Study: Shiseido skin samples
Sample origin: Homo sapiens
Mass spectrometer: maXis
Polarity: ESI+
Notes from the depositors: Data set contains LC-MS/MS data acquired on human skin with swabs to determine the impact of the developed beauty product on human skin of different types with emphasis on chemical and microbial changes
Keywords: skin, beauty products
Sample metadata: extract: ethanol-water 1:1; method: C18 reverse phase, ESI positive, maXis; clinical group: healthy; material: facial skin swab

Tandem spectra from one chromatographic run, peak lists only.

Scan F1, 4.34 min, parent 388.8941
Ion m/z | RelativeIntensity
388.8937 | 100
370.8780 | 47
334.8559 | 29
332.8622 | 25
292.9063 | 24
350.8683 | 24
372.8466 | 23
233.0703 | 22
350.8937 | 20
319.3855 | 20
120.0109 | 18
251.0853 | 18
298.1520 | 18
291.1542 | 18
238.8680 | 18
360.8660 | 18
307.1684 | 16
202.1057 | 16
178.1149 | 15
357.7432 | 15
330.8883 | 15
301.1481 | 15

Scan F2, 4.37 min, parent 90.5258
Ion m/z | RelativeIntensity
88.0226 | 100
89.0219 | 11
79.0171 | 8

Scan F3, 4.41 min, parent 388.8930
Ion m/z | RelativeIntensity
370.8835 | 100
388.8873 | 55
386.8870 | 48
316.8570 | 36
332.8826 | 27
354.8972 | 19
352.8634 | 19
372.8781 | 17
335.8724 | 16
334.8664 | 16
248.9075 | 16
300.9980 | 15
339.9299 | 15
117.0964 | 14
387.2137 | 14
346.8989 | 14
218.1044 | 12
262.9152 | 12
301.3578 | 12
317.8560 | 12
330.8795 | 12
327.8783 | 11

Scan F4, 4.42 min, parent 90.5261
Ion m/z | RelativeIntensity
88.0235 | 100
79.0182 | 17

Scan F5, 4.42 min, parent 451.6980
Ion m/z | RelativeIntensity
440.1885 | 100
440.6910 | 53
431.1832 | 24
441.1901 | 22
232.9953 | 17
367.0171 | 16
431.6833 | 16
214.9840 | 15
251.0094 | 13
407.3373 | 11
293.0221 | 10
311.0305 | 10
409.0290 | 9
275.0125 | 8
349.0045 | 7
186.9952 | 7
427.0380 | 7
431.2738 | 5
440.8458 | 5
357.2455 | 5
449.2628 | 5
235.0071 | 5

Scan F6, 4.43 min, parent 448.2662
Ion m/z | RelativeIntensity
448.2693 | 100
440.1919 | 17
271.9245 | 12
445.7562 | 11
232.9951 | 7
151.0827 | 7
147.0982 | 6
431.1892 | 6
446.2645 | 6
350.8503 | 5
349.0052 | 5
191.1381 | 5
117.0969 | 5
400.8871 | 5
342.8286 | 5
246.1528 | 5
386.2417 | 5
240.1131 | 4
244.9091 | 4
440.3386 | 4
212.0984 | 4
349.8743 | 4

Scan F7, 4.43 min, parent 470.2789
Ion m/z | RelativeIntensity
470.2785 | 100
467.7708 | 17
202.1168 | 8
468.2740 | 8
103.0750 | 7
117.0901 | 7
147.0992 | 7
449.2405 | 6
133.0861 | 5
467.2733 | 5
177.1191 | 4
161.1268 | 4
191.1733 | 3
104.0737 | 3
447.2618 | 3
408.3440 | 3
467.9098 | 3
188.0848 | 3
169.0822 | 3
377.2195 | 3
359.2060 | 3
315.8123 | 3

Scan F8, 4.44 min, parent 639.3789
Ion m/z | RelativeIntensity
639.3756 | 100
636.8956 | 18
237.1572 | 9
103.0842 | 9
421.7327 | 9
434.2444 | 8
147.1100 | 7
148.1058 | 7
334.1861 | 7
454.3431 | 7
607.3051 | 7
466.8281 | 7
356.1152 | 7
620.2600 | 7
177.1138 | 6
297.9083 | 6
598.9825 | 6
377.9878 | 6
611.0637 | 6
620.9845 | 6
618.6909 | 6
637.3530 | 6

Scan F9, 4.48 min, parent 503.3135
Ion m/z | RelativeIntensity
103.0767 | 100
117.0901 | 55
147.1019 | 47
501.2791 | 24
177.1087 | 23
89.0596 | 23
133.0854 | 22
167.0982 | 19
191.1319 | 19
221.1351 | 17
327.2018 | 16
209.1378 | 16
175.1342 | 14
148.1063 | 14
389.2203 | 12
118.0940 | 12
180.1027 | 12
253.1550 | 12
501.7607 | 12
353.2133 | 12
104.0776 | 11
173.1059 | 11

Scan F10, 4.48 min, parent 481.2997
Ion m/z | RelativeIntensity
103.0744 | 100
117.0901 | 68
147.1007 | 60
479.2492 | 47
133.0871 | 38
374.8257 | 37
161.1172 | 35
478.7917 | 29
430.8643 | 29
426.7614 | 26
447.8209 | 26
332.8399 | 25
464.3082 | 23
209.1302 | 23
457.8486 | 22
221.1378 | 22
451.8544 | 21
200.0989 | 20
428.8756 | 20
465.2629 | 20
235.1532 | 19
373.2419 | 18

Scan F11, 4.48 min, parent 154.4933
Ion m/z | RelativeIntensity
134.9839 | 100
117.0011 | 47
134.9410 | 40
115.9669 | 38
144.0017 | 33
131.9739 | 28
136.0702 | 26

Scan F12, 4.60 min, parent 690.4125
Ion m/z | RelativeIntensity
690.4050 | 100
687.9288 | 12
177.1109 | 7
103.0783 | 6
688.4440 | 5
687.4102 | 5
489.2975 | 4
569.2822 | 4
623.8677 | 4
526.8607 | 4
688.4062 | 4
133.0847 | 4
221.1438 | 4
134.0934 | 4
427.8860 | 3
561.4612 | 3
342.1597 | 3
117.0740 | 3
235.1548 | 3
308.1710 | 3
161.1893 | 3
453.8319 | 3

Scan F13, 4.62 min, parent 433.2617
Ion m/z | RelativeIntensity
433.2563 | 100
117.0914 | 10
431.2464 | 9
319.1902 | 8
373.2369 | 8
392.3628 | 7
227.1384 | 7
381.7528 | 7
378.8575 | 7
196.0109 | 7
411.5000 | 6
103.0784 | 6
430.2428 | 6
147.1000 | 6
161.1167 | 6
385.9376 | 6
325.1391 | 6
343.2057 | 6
318.8759 | 5
430.7699 | 5
396.8345 | 5
350.8871 | 5

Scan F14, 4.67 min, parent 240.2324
Ion m/z | RelativeIntensity
240.2350 | 100
230.9364 | 42
233.8383 | 28
203.1419 | 24
212.9155 | 22
216.9510 | 16
203.9865 | 5
204.1648 | 3

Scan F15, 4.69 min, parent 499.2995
Ion m/z | RelativeIntensity
499.2984 | 100
496.2850 | 8
117.0894 | 7
497.2957 | 7
147.1053 | 6
470.2680 | 5
341.2066 | 4
420.2194 | 4
450.3279 | 4
103.0788 | 4
184.1237 | 4
461.8238 | 4
496.8074 | 4
365.1363 | 3
473.8170 | 3
323.8778 | 3
220.1665 | 3
442.8139 | 3
399.4769 | 3
428.8387 | 3
89.0628 | 3
231.1036 | 3

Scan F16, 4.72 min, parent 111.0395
Ion m/z | RelativeIntensity
90.5258 | 100
99.5342 | 78
88.0254 | 39
92.9888 | 27
93.6509 | 9
91.6923 | 8
95.4853 | 5

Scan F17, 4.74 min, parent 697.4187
Ion m/z | RelativeIntensity
697.4155 | 100
103.0765 | 12
695.4396 | 11
694.9451 | 10
147.0999 | 9
133.0863 | 6
694.4104 | 6
129.0713 | 3
389.2145 | 3
297.1843 | 2
340.9000 | 2
573.3149 | 2
247.1205 | 2
640.6852 | 2
283.1721 | 2
261.1161 | 2
161.1208 | 2
593.3396 | 2
324.2053 | 2
621.3221 | 2
175.1301 | 2
334.8806 | 2

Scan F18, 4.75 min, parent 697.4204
Ion m/z | RelativeIntensity
697.4153 | 100
694.9174 | 13
103.0757 | 12
695.4310 | 8
694.4076 | 6
524.8441 | 4
409.1665 | 3
526.9564 | 3
482.1389 | 3
528.7728 | 3
559.7474 | 3
191.1339 | 3
177.1090 | 2
588.3941 | 2
277.1055 | 2
505.2967 | 2
161.1252 | 2
662.3079 | 2
99.0792 | 2
524.7837 | 2
545.7723 | 2
566.2466 | 2

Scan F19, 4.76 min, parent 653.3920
Ion m/z | RelativeIntensity
653.3900 | 100
650.8987 | 13
103.0735 | 12
133.0878 | 10
221.1391 | 10
117.0909 | 8
536.2351 | 6
442.7883 | 6
589.4043 | 6
368.8784 | 6
434.8394 | 6
301.9110 | 6
531.5029 | 6
177.1067 | 6
583.7124 | 6
223.1481 | 6
463.2406 | 5
651.3969 | 5
497.2679 | 5
175.1781 | 5
405.2838 | 5
406.1797 | 5

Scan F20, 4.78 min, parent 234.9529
Ion m/z | RelativeIntensity
234.9505 | 100
211.9607 | 19
199.9307 | 16
208.0538 | 13
198.9320 | 12
216.9559 | 10
176.0311 | 9
173.9291 | 3

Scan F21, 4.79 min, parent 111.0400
Ion m/z | RelativeIntensity
90.5266 | 100
99.5345 | 66
98.5099 | 31
100.5360 | 21
107.5189 | 15
79.0181 | 14
88.7180 | 5
97.0236 | 4

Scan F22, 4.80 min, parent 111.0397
Ion m/z | RelativeIntensity
88.0242 | 100
99.0128 | 93
74.9735 | 77

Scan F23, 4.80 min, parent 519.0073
Ion m/z | RelativeIntensity
507.4976 | 100
498.4916 | 90
516.6306 | 53
507.9985 | 36
508.5025 | 29
517.2994 | 27
499.4968 | 22
517.2643 | 15
507.6581 | 15
516.4874 | 14
217.0870 | 14
473.8374 | 14
319.9356 | 14
89.0606 | 14
181.0879 | 14
91.0554 | 14
229.1093 | 14
516.9716 | 13
379.4597 | 12
493.7530 | 12
403.3579 | 12
434.8497 | 12

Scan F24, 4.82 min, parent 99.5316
Ion m/z | RelativeIntensity
90.5268 | 100
99.5282 | 22
97.0311 | 21

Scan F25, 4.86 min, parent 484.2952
Ion m/z | RelativeIntensity
484.2937 | 100
481.2815 | 9
481.7898 | 8
446.8619 | 7
133.0849 | 6
482.2891 | 6
117.0912 | 5
161.1185 | 4
103.0787 | 3
311.9082 | 3
428.8513 | 3
192.1299 | 3
368.7936 | 3
272.9193 | 3
410.8369 | 2
367.8508 | 2
257.1425 | 2
434.2432 | 2
421.2381 | 2
162.1048 | 2
444.1658 | 2
413.7563 | 2

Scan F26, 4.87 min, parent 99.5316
Ion m/z | RelativeIntensity
88.0242 | 100
91.0240 | 54
79.0186 | 46
97.0272 | 46
80.9909 | 33

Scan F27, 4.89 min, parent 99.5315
Ion m/z | RelativeIntensity
97.0291 | 100
88.0233 | 53
79.0165 | 28
87.0066 | 19
96.0139 | 9
97.9933 | 8
91.0787 | 2
91.1148 | 2

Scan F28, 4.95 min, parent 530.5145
Ion m/z | RelativeIntensity
528.3165 | 100
498.4982 | 52
528.8198 | 44
507.4929 | 25
147.1015 | 19
103.0764 | 19
508.0024 | 18
419.8737 | 17
516.8119 | 17
454.1482 | 14
176.0860 | 13
133.0879 | 13
510.0288 | 12
235.9054 | 12
467.8245 | 12
233.0652 | 12
435.3089 | 12
487.3057 | 12
279.0866 | 11
356.1260 | 11
161.1153 | 11
441.7372 | 11

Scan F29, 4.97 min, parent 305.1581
Ion m/z | RelativeIntensity
305.1576 | 100
227.8865 | 9
249.9039 | 8
286.1757 | 7
199.0755 | 7
212.1500 | 7
242.2463 | 6
226.2527 | 6
185.2115 | 6
303.1376 | 5
244.9019 | 5
256.9469 | 5
287.2079 | 4
214.9155 | 4

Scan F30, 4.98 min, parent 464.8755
Ion m/z | RelativeIntensity
464.8719 | 100
392.8258 | 70
368.8944 | 66
446.8556 | 58
410.8600 | 54
432.4985 | 46
462.8069 | 46
222.9064 | 37
430.8515 | 36
350.8745 | 35
374.8180 | 35
418.7354 | 34
321.8879 | 34
392.3575 | 34
429.8453 | 33
309.8700 | 32
314.8646 | 32
369.3832 | 32
389.8410 | 31
195.1085 | 30
298.8436 | 29
310.2990 | 28

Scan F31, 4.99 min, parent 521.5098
Ion m/z | RelativeIntensity
507.4970 | 100
498.4853 | 69
519.3216 | 46
509.9992 | 32
499.4994 | 23
508.5149 | 23
415.8351 | 22
424.4814 | 21
321.9244 | 21
319.9431 | 20
507.9922 | 19
393.2050 | 19
462.5012 | 19
451.4927 | 18
205.9168 | 17
401.6632 | 15
517.0123 | 15
458.1567 | 15
411.7828 | 15
431.9488 | 15
133.0892 | 14
454.8309 | 14

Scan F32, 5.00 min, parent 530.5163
Ion m/z | RelativeIntensity
507.5012 | 100
175.1126 | 64
508.0034 | 60
528.3095 | 56
449.8769 | 53
232.9446 | 49
341.0055 | 47
498.4787 | 44
272.9156 | 43
296.8391 | 40
326.3855 | 40
511.3281 | 39
499.5074 | 39
469.1622 | 36
507.9661 | 35
434.7737 | 35
262.9248 | 35
510.0240 | 34
342.9312 | 34
226.9013 | 33
498.9958 | 33
528.5099 | 33

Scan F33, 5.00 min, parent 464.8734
Ion m/z | RelativeIntensity
446.8616 | 100
428.8567 | 69
290.9031 | 47
392.8348 | 45
368.8903 | 41
447.8630 | 41
464.8718 | 38
386.8938 | 36
254.8852 | 35
154.1158 | 32
345.9369 | 32
410.8498 | 31
391.1679 | 30
359.8638 | 29
331.1930 | 28
343.8729 | 27
89.0573 | 24
286.8626 | 24
296.8398 | 24
315.8028 | 23
448.8757 | 23
412.8698 | 22

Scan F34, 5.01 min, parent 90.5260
Ion m/z | RelativeIntensity
88.0238 | 100
79.0168 | 56
89.0210 | 19
88.0924 | 2

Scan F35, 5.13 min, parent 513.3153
Ion m/z | RelativeIntensity
513.3157 | 100
511.3046 | 11
510.3219 | 9
103.0723 | 8
507.5027 | 8
446.1291 | 7
395.2741 | 6
117.0895 | 6
403.2494 | 6
510.8055 | 6
194.1215 | 6
474.8332 | 6
359.8896 | 6
203.0564 | 6
508.4964 | 5
364.2265 | 5
420.3044 | 5
423.1487 | 5
410.4461 | 5
323.2053 | 4
331.1703 | 4
101.0603 | 4

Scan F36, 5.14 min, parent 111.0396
Ion m/z | RelativeIntensity
79.0161 | 100
97.0281 | 64
99.8562 | 30

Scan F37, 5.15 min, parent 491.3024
Ion m/z | RelativeIntensity
491.3062 | 100
276.1668 | 15
301.9093 | 15
413.3918 | 15
452.2103 | 15
226.8994 | 14
103.0762 | 14
283.8253 | 13
468.4931 | 13
396.6808 | 13
249.1451 | 13
217.1204 | 13
281.1464 | 12
320.0001 | 12
442.8482 | 12
193.0723 | 12
456.4828 | 12
396.2848 | 11
328.1912 | 11
488.7865 | 11
89.0652 | 10
117.0915 | 10

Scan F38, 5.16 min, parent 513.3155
Ion m/z | RelativeIntensity
513.3150 | 100
103.0754 | 52
257.1461 | 23
369.3812 | 23
498.4987 | 23
321.9313 | 19
464.3424 | 19
392.8173 | 18
426.8516 | 18
494.2732 | 18
442.8511 | 18
180.1076 | 17
161.1139 | 16
482.5385 | 16
496.0886 | 15
224.1318 | 15
446.3118 | 15
455.0714 | 14
418.2588 | 14
303.1060 | 14
165.1089 | 13
233.0000 | 13

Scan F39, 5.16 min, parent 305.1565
Ion m/z | RelativeIntensity
305.1595 | 100
222.8945 | 14
293.9339 | 14
303.1905 | 14
196.9137 | 14
275.0321 | 13
289.1743 | 13
279.8813 | 12
232.8554 | 11
258.9415 | 11
232.9243 | 11
297.0155 | 11
185.0515 | 10
197.1377 | 10
267.8912 | 10
267.1621 | 9
292.9388 | 9
268.9142 | 7

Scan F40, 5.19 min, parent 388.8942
Ion m/z | RelativeIntensity
388.8934 | 100
370.8829 | 73
335.8589 | 45
368.8805 | 40
352.8780 | 35
330.8994 | 28
332.8579 | 27
320.8708 | 23
302.9147 | 22
156.0700 | 22
287.1747 | 22
350.8801 | 21
107.0830 | 20
274.8878 | 20
360.8752 | 20
207.0340 | 18
253.0886 | 18
318.8714 | 18
273.8729 | 18
387.2354 | 17
354.8840 | 17
221.0151 | 17

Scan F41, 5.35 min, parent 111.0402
Ion m/z | RelativeIntensity
96.0096 | 100
95.9923 | 99
90.0098 | 84

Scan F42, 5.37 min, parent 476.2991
Ion m/z | RelativeIntensity
476.2927 | 100
103.0764 | 39
133.0874 | 20
473.2877 | 20
474.3110 | 14
447.9063 | 14
388.2262 | 13
410.8260 | 13
224.1566 | 12
380.2027 | 11
162.1063 | 10
311.7032 | 10
441.9974 | 9
187.0854 | 9
396.1968 | 9
331.7997 | 8
255.1703 | 8
89.0584 | 8
340.8918 | 8
303.0002 | 8
430.9001 | 8
432.8215 | 8

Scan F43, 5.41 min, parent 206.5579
Ion m/z | RelativeIntensity
105.0311 | 100
197.0110 | 32
179.0113 | 21
125.9920 | 17
139.9321 | 16
106.0341 | 15
184.9555 | 15
98.0932 | 14
195.0780 | 13
188.9684 | 12
180.0300 | 11
162.0090 | 9

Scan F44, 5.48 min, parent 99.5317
Ion m/z | RelativeIntensity
97.0274 | 100
80.9910 | 59
88.0251 | 58
79.0186 | 43
79.0365 | 6

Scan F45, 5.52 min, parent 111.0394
Ion m/z | RelativeIntensity
88.0226 | 100
99.0120 | 65
91.0115 | 54
92.9444 | 40

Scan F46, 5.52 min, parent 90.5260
Ion m/z | RelativeIntensity
88.0225 | 100
79.0170 | 37
79.0303 | 14

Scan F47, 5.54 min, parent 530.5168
Ion m/z | RelativeIntensity
527.8300 | 100
528.3407 | 67
507.4939 | 56
117.0923 | 43
147.0993 | 38
191.1322 | 32
527.3430 | 27
103.0790 | 21
516.4995 | 20
498.5017 | 18
499.0727 | 18
528.9718 | 16
480.4793 | 15
133.0786 | 15
304.1872 | 15
310.9072 | 15
180.1078 | 15
355.2397 | 15
165.1155 | 14
207.1028 | 14
279.0957 | 14
95.0133 | 14

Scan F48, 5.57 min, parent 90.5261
Ion m/z | RelativeIntensity
88.0232 | 100
79.4188 | 7

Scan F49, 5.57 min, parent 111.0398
Ion m/z | RelativeIntensity
99.0109 | 100
88.0221 | 79
74.9753 | 78
97.0244 | 57

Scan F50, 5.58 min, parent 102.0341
Ion m/z | RelativeIntensity
84.9603 | 100
88.0229 | 90
97.0286 | 73
79.0161 | 53
91.0291 | 28
84.9802 | 21

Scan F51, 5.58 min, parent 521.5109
Ion m/z | RelativeIntensity
507.5006 | 100
103.0768 | 53
508.0008 | 50
498.4976 | 35
349.9082 | 33
508.4942 | 33
184.0752 | 32
104.0795 | 28
117.0914 | 24
231.1424 | 18
205.1399 | 16
425.9734 | 16
498.4503 | 15
290.1515 | 15
366.8555 | 15
195.1124 | 15
382.7754 | 14
346.7854 | 14
516.5036 | 14
199.0937 | 14
408.8285 | 14
107.0697 | 13

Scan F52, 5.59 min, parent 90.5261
Ion m/z | RelativeIntensity
79.0162 | 100
88.5226 | 97
88.0245 | 95

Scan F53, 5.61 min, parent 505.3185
Ion m/z | RelativeIntensity
505.3158 | 100
133.0834 | 20
103.0768 | 19
503.3194 | 16
194.1241 | 15
177.1155 | 13
117.0930 | 12
290.1426 | 11
247.1383 | 11
323.8446 | 11
398.8528 | 10
213.1286 | 10
229.0766 | 9
333.8582 | 9
470.8330 | 9
460.7978 | 9
281.1021 | 9
198.1358 | 9
503.5428 | 8
351.8221 | 8
252.9116 | 8
432.2667 | 8

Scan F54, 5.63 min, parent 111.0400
Ion m/z | RelativeIntensity
88.0195 | 100
99.0137 | 92

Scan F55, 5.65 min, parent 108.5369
Ion m/z | RelativeIntensity
98.5172 | 100
90.5264 | 52
88.0243 | 48
87.0038 | 33
108.5353 | 16

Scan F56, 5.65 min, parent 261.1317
Ion m/z | RelativeIntensity
261.1318 | 100
221.9344 | 10
131.0106 | 9
184.9145 | 8
230.9242 | 8
193.9421 | 8
211.9342 | 7
232.8653 | 6
222.1531 | 5
202.9537 | 5
231.9274 | 5
202.0304 | 4
216.9383 | 3

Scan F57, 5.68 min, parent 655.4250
Ion m/z | RelativeIntensity
653.8759 | 100
191.1248 | 67
103.0752 | 66
205.1409 | 61
147.1002 | 56
653.3755 | 53
117.0913 | 50
349.1606 | 50
247.0969 | 46
274.1777 | 45
645.1266 | 42
581.0648 | 41
517.8160 | 40
622.4022 | 39
309.1901 | 39
607.3196 | 37
655.4156 | 37
361.2322 | 36
466.8071 | 35
579.3512 | 34
121.0873 | 33
589.0319 | 33

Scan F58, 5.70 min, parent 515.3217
Ion m/z | RelativeIntensity
347.1684 | 100
515.3185 | 66
305.1580 | 25
348.1735 | 17
429.2466 | 6
483.2985 | 5
507.4923 | 5
340.9035 | 5
306.1622 | 5
328.8117 | 5
511.1386 | 4
506.3782 | 4
474.8192 | 4
189.0495 | 4
243.1178 | 4
349.1738 | 4
235.9014 | 4
424.2263 | 4
484.2953 | 4
426.8240 | 3
380.0179 | 3
418.7766 | 3

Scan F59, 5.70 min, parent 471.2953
Ion m/z | RelativeIntensity
303.1403 | 100
471.2923 | 63
261.1310 | 30
304.1468 | 30
469.2871 | 15
398.9489 | 12
452.8294 | 11
147.1000 | 8
236.1533 | 8
399.6715 | 8
371.7199 | 8
427.1548 | 8
391.3149 | 7
186.0431 | 7
123.1161 | 7
270.8545 | 7
442.8217 | 6
457.5059 | 6
262.1838 | 6
469.3587 | 6
390.7088 | 6
234.1891 | 6

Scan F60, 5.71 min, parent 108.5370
Ion m/z | RelativeIntensity
87.0035 | 100
91.0308 | 66
79.0169 | 61
88.0244 | 55
86.0067 | 33
90.9449 | 9

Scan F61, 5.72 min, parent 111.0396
Ion m/z | RelativeIntensity
88.0247 | 100
100.0346 | 48
91.0241 | 47
79.0151 | 45
97.0272 | 39
108.0178 | 36

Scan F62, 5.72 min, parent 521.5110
Ion m/z | RelativeIntensity
507.5010 | 100
508.0056 | 53
498.4921 | 43
247.9300 | 19
447.8042 | 17
395.4855 | 17
404.4818 | 14
497.2482 | 14
331.8966 | 14
411.2892 | 13
95.0103 | 12
262.9112 | 12
319.9360 | 12
500.9763 | 12
137.0589 | 12
291.1979 | 12
446.0347 | 12
321.9260 | 11
161.1054 | 11
328.2584 | 11
506.8082 | 11
451.5040 | 11

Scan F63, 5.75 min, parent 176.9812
Ion m/z | RelativeIntensity
176.9799 | 100
158.9691 | 36
164.0032 | 34
140.9588 | 31
149.0156 | 30
74.9723 | 25
122.9779 | 23
